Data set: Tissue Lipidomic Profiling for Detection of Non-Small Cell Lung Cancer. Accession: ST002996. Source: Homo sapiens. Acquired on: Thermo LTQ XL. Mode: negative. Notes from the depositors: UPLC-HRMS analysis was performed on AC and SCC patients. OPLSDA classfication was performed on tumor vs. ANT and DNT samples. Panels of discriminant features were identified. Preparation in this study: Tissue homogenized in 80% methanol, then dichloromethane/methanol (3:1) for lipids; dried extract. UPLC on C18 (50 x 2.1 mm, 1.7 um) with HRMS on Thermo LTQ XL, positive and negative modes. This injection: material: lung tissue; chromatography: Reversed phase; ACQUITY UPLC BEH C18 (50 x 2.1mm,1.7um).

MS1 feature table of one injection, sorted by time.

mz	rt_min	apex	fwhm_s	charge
163.050	8.39	5.9e4	30	-
248.973	8.39	5.8e4	10	-
834.605	8.41	1.8e5	22	-
131.035	8.41	1.8e5	38	-
183.067	8.41	6.8e4	45	-
141.019	8.43	4.6e5	5	-
898.580	8.43	2.9e5	22	1
727.527	8.43	2.9e5	12	-
825.567	8.43	2.3e5	13	-
194.046	8.43	2.1e5	30	-
167.035	8.43	1.7e5	46	-
852.577	8.43	1.2e5	25	1
928.593	8.43	1.1e5	21	-
831.529	8.43	9.2e4	9	-
207.650	8.43	9.0e4	17	-
187.062	8.43	8.7e4	24	-
159.066	8.43	8.5e4	31	-
177.030	8.43	7.8e4	54	-
195.067	8.43	7.5e4	25	-
230.047	8.43	5.1e4	20	-
174.066	8.43	4.9e4	29	-
874.619	8.44	7.9e4	20	-
248.029	8.44	5.7e4	17	-
227.057	8.44	5.4e4	24	-
136.998	8.44	4.9e4	9	-
168.056	8.44	4.8e4	30	-
747.566	8.46	2.7e5	50	-
847.581	8.46	1.3e5	14	1
123.901	8.46	1.2e5	41	-
148.014	8.46	7.6e4	18	-
136.862	8.46	7.0e4	32	-
145.003	8.46	6.9e4	180	-
159.019	8.46	6.9e4	58	-
860.602	8.46	5.9e4	16	-
210.030	8.46	5.9e4	56	-
596.527	8.46	5.6e4	9	-
853.645	8.48	4.1e5	37	-
117.019	8.48	1.2e5	21	-
149.034	8.48	1.0e5	37	-
831.679	8.48	7.4e4	7	-
233.046	8.48	6.1e4	43	-
574.498	8.50	3.9e5	18	-
770.572	8.50	3.0e5	20	-
176.046	8.50	8.8e4	35	-
131.070	8.50	5.1e4	13	-
136.014	8.52	2.2e5	150	-
185.046	8.52	1.5e5	39	-
184.051	8.52	9.7e4	48	-
137.034	8.52	9.5e4	44	-
109.998	8.52	9.2e4	100	-
275.040	8.52	6.6e4	17	-
226.036	8.52	6.1e4	43	-
249.078	8.54	1.4e5	31	-
196.984	8.54	1.0e5	62	-
897.588	8.54	9.7e4	21	-
194.035	8.54	7.0e4	18	-
260.058	8.54	6.8e4	39	-
793.583	8.56	2.8e5	15	1
575.501	8.56	1.5e5	20	-
249.978	8.56	7.5e4	29	-
576.495	8.58	1.4e5	21	1
145.051	8.58	1.3e5	37	-
182.046	8.58	1.2e5	33	-
758.535	8.58	7.8e4	20	-
166.040	8.58	6.9e4	37	-
210.041	8.58	4.9e4	24	-
854.647	8.60	2.0e5	27	1
143.024	8.60	1.1e5	30	-
175.025	8.60	8.2e4	45	-
196.062	8.60	7.9e4	44	-
192.030	8.60	7.5e4	48	-
157.040	8.60	7.2e4	32	-
156.030	8.60	7.0e4	55	-
538.520	8.60	7.0e4	28	-
189.030	8.60	6.6e4	40	-
135.055	8.60	6.5e4	24	-
873.585	8.60	6.4e4	12	-
648.914	8.60	6.0e4	12	-
234.066	8.60	5.2e4	27	-
199.025	8.60	4.8e4	9	-
107.024	8.62	2.8e5	37	-
198.030	8.62	6.6e4	38	-
242.176	8.62	6.1e4	58	-
218.051	8.62	4.8e4	12	-
602.520	8.64	2.2e5	21	1
772.595	8.64	1.1e5	20	1
147.029	8.64	9.2e4	40	-
809.519	8.64	7.6e4	32	-
191.045	8.64	7.6e4	16	-
201.041	8.64	6.2e4	33	-
187.014	8.64	5.1e4	8	-
455.102	8.64	4.9e4	13	-
139.014	8.64	4.8e4	16	-
280.093	8.66	7.7e4	46	-
233.154	8.66	7.6e4	108	-
236.057	8.66	5.9e4	33	-
147.055	8.66	5.4e4	17	-
118.028	8.66	5.0e4	21	-
149.023	8.66	4.8e4	10	-
691.512	8.68	3.5e5	24	1
278.093	8.68	2.0e5	40	-
219.045	8.68	1.1e5	16	-
929.598	8.68	9.7e4	38	-
860.540	8.68	7.6e4	29	-
183.075	8.68	6.2e4	18	-
931.614	8.69	1.9e5	20	1
109.039	8.69	1.5e5	21	-
244.067	8.69	1.2e5	9	-
195.030	8.69	8.2e4	108	-
170.046	8.69	6.7e4	44	-
377.086	8.69	6.7e4	14	-
249.042	8.69	6.0e4	37	-
625.516	8.69	5.4e4	7	-
141.019	8.71	4.7e5	18	-
197.066	8.71	8.0e4	59	-
213.041	8.71	5.3e4	10	-
867.632	8.73	1.2e5	20	-
223.062	8.73	1.2e5	28	-
191.028	8.73	7.0e4	21	-
130.050	8.73	6.3e4	39	-
232.931	8.73	5.4e4	14	-
170.071	8.73	5.3e4	22	-
115.039	8.73	5.0e4	20	-
308.984	8.73	4.8e4	13	-
120.055	8.75	8.2e4	22	-
163.907	8.75	7.5e4	12	-
205.051	8.75	7.1e4	13	-
360.715	8.77	6.0e4	16	-
144.991	8.77	5.6e4	27	-
134.046	8.77	5.1e4	23	-
326.081	8.77	5.1e4	15	-
260.983	8.77	5.0e4	27	-
777.611	8.79	5.5e5	23	-
866.628	8.79	1.9e5	22	-
207.030	8.79	1.0e5	50	-
367.264	8.79	5.7e4	9	-
949.623	8.81	1.0e5	25	-
208.026	8.81	8.2e4	68	-
318.737	8.81	6.4e4	8	-
664.418	8.83	1.5e5	22	1
613.517	8.83	1.0e5	26	1
187.025	8.83	9.9e4	13	-
666.433	8.83	7.5e4	28	-
237.041	8.83	6.2e4	28	-
778.620	8.85	2.4e5	22	-
136.050	8.85	6.7e4	42	-
162.066	8.85	5.8e4	12	-
149.993	8.85	5.5e4	62	-
957.630	8.87	4.6e5	36	1
1117.666	8.87	1.6e5	38	1
766.480	8.87	1.1e5	26	-
628.553	8.87	1.0e5	25	-
1108.657	8.87	9.3e4	7	-
193.889	8.87	7.6e4	35	-
166.014	8.87	6.3e4	18	-
138.969	8.87	6.0e4	15	-
169.015	8.89	1.2e5	16	-
586.498	8.89	8.9e4	13	-
664.514	8.89	7.8e4	13	-
775.489	8.91	9.0e4	30	-
236.057	8.91	5.6e4	9	-
948.621	8.93	1.8e5	19	-
775.477	8.93	1.6e5	43	1
221.046	8.93	1.1e5	25	-
880.607	8.94	2.8e5	23	-
897.587	8.94	7.2e4	7	-
191.636	8.96	1.0e5	24	-
764.534	8.98	1.4e5	15	-
179.035	8.98	8.5e4	94	-
142.050	8.98	7.3e4	16	-
789.487	9.02	1.4e5	37	-
883.534	9.02	7.0e4	71	-
226.036	9.02	5.7e4	23	-
231.931	9.04	5.3e5	102	-
965.617	9.04	1.0e5	30	-
787.947	9.04	1.0e5	25	-
152.995	9.04	9.9e4	30	-
177.040	9.04	5.0e4	6	-
141.019	9.06	5.3e5	49	-
789.625	9.06	1.5e5	27	-
1130.663	9.06	1.4e5	42	1
702.515	9.06	8.9e4	31	-
205.052	9.06	6.7e4	9	-
197.138	9.08	2.4e5	35	-
197.389	9.08	1.2e5	37	-
871.572	9.08	7.1e4	35	-
239.057	9.08	5.8e4	20	-
193.023	9.10	2.1e5	64	-
283.264	9.10	7.9e4	38	-
211.026	9.10	7.8e4	44	-
193.035	9.10	7.3e4	46	-
864.615	9.10	7.2e4	9	-
307.067	9.10	6.7e4	7	-
788.793	9.10	5.8e4	13	-
801.566	9.13	4.0e5	44	-
789.612	9.13	1.6e5	22	-
117.019	9.13	9.8e4	5	-
857.523	9.13	7.7e4	14	-
198.030	9.13	6.6e4	55	-
189.030	9.13	5.9e4	15	-
